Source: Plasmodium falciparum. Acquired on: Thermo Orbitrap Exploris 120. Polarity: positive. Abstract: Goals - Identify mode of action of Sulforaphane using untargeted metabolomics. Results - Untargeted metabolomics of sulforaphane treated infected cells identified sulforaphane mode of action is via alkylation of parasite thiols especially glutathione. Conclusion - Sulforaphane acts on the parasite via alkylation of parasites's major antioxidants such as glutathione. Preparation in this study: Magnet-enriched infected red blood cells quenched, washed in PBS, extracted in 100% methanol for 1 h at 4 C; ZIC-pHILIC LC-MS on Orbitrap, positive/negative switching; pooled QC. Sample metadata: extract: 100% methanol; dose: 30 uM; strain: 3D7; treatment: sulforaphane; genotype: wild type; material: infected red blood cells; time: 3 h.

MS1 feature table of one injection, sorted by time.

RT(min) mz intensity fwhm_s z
2.72 648.319 2.9e6 10 -
2.72 652.230 2.9e6 18 -
2.72 624.487 2.8e6 10 -
2.72 720.008 2.5e6 16 -
2.72 656.507 2.5e6 5 -
2.72 744.356 2.4e6 12 -
2.72 618.893 2.4e6 10 -
2.72 744.468 2.3e6 27 -
2.72 664.510 1.7e6 20 -
2.72 623.596 1.6e6 18 -
2.72 619.194 1.6e6 8 -
2.72 689.836 1.2e6 7 -
2.74 690.323 2.5e6 27 -
2.74 742.574 2.5e6 58 -
2.74 640.588 2.3e6 5 -
2.74 689.735 2.3e6 15 -
2.74 659.018 2.3e6 6 -
2.74 632.490 2.3e6 12 -
2.74 785.491 2.2e6 24 -
2.74 702.643 2.2e6 30 -
2.74 668.240 2.0e6 10 -
2.74 779.988 2.0e6 17 -
2.74 768.816 2.0e6 7 -
2.74 829.642 1.9e6 4 -
2.74 785.742 1.9e6 27 -
2.74 645.709 1.4e6 18 -
2.75 636.848 2.9e6 17 -
2.75 724.678 2.8e6 13 -
2.75 731.578 2.5e6 89 -
2.75 636.737 2.3e6 15 -
2.75 631.900 2.3e6 26 -
2.75 654.515 2.0e6 20 -
2.75 716.558 2.0e6 75 -
2.75 729.459 2.0e6 15 -
2.75 694.138 2.0e6 10 -
2.75 818.636 2.0e6 11 -
2.75 660.508 1.7e6 12 -
2.75 824.390 1.6e6 8 -
2.75 758.524 1.6e6 60 -
2.75 711.248 1.5e6 12 -
2.75 711.548 1.4e6 8 -
2.75 728.559 1.1e6 32 -
2.77 707.046 2.2e6 13 -
2.77 689.134 2.1e6 19 -
2.77 741.592 1.9e6 15 -
2.77 715.851 1.7e6 11 -
2.77 790.994 1.6e6 13 -
2.77 730.127 1.6e6 8 -
2.77 715.650 1.3e6 7 -
2.77 768.703 1.3e6 9 -
2.77 650.213 1.1e6 6 -
2.78 734.461 2.5e6 32 -
2.78 671.314 2.1e6 23 -
2.78 644.499 2.1e6 14 -
2.78 719.953 2.0e6 7 -
2.78 702.744 2.0e6 30 -
2.78 807.755 1.7e6 15 -
2.78 623.094 1.7e6 19 -
2.78 715.952 1.5e6 6 -
2.78 644.135 1.5e6 15 -
2.78 773.819 1.4e6 11 -
2.78 614.289 1.2e6 6 -
2.80 690.881 2.8e6 21 -
2.80 644.590 2.2e6 21 -
2.80 707.146 2.1e6 18 -
2.80 704.999 2.1e6 26 -
2.80 672.125 2.0e6 23 -
2.80 807.505 1.9e6 26 -
2.80 754.363 1.3e6 12 -
2.81 648.228 2.8e6 7 -
2.81 685.333 2.4e6 8 -
2.81 628.216 2.1e6 15 -
2.81 715.750 1.9e6 15 -
2.81 711.347 1.8e6 20 -
2.81 702.944 1.3e6 15 -
2.81 691.936 1.3e6 6 -
2.81 835.147 1.1e6 11 -
2.81 722.561 9.9e5 29 -
2.83 626.842 2.6e6 6 -
2.83 640.223 2.5e6 15 -
2.83 667.722 2.5e6 16 -
2.83 660.417 2.2e6 32 -
2.83 725.012 2.1e6 26 -
2.83 739.465 2.1e6 27 -
2.83 791.372 1.9e6 7 -
2.83 705.557 1.8e6 17 -
2.83 686.101 1.8e6 14 -
2.83 646.744 1.7e6 6 -
2.83 697.940 1.7e6 15 -
2.83 708.446 1.7e6 6 -
2.83 759.254 1.5e6 8 -
2.83 82.953 1.4e6 83 -
2.83 840.650 1.3e6 16 -
2.83 667.822 1.2e6 8 -
2.83 81.507 8.8e5 47 -
2.84 664.329 2.8e6 20 -
2.84 656.324 2.6e6 7 -
2.84 715.228 2.6e6 20 -
2.84 838.625 2.4e6 118 -
2.84 720.351 2.4e6 8 -
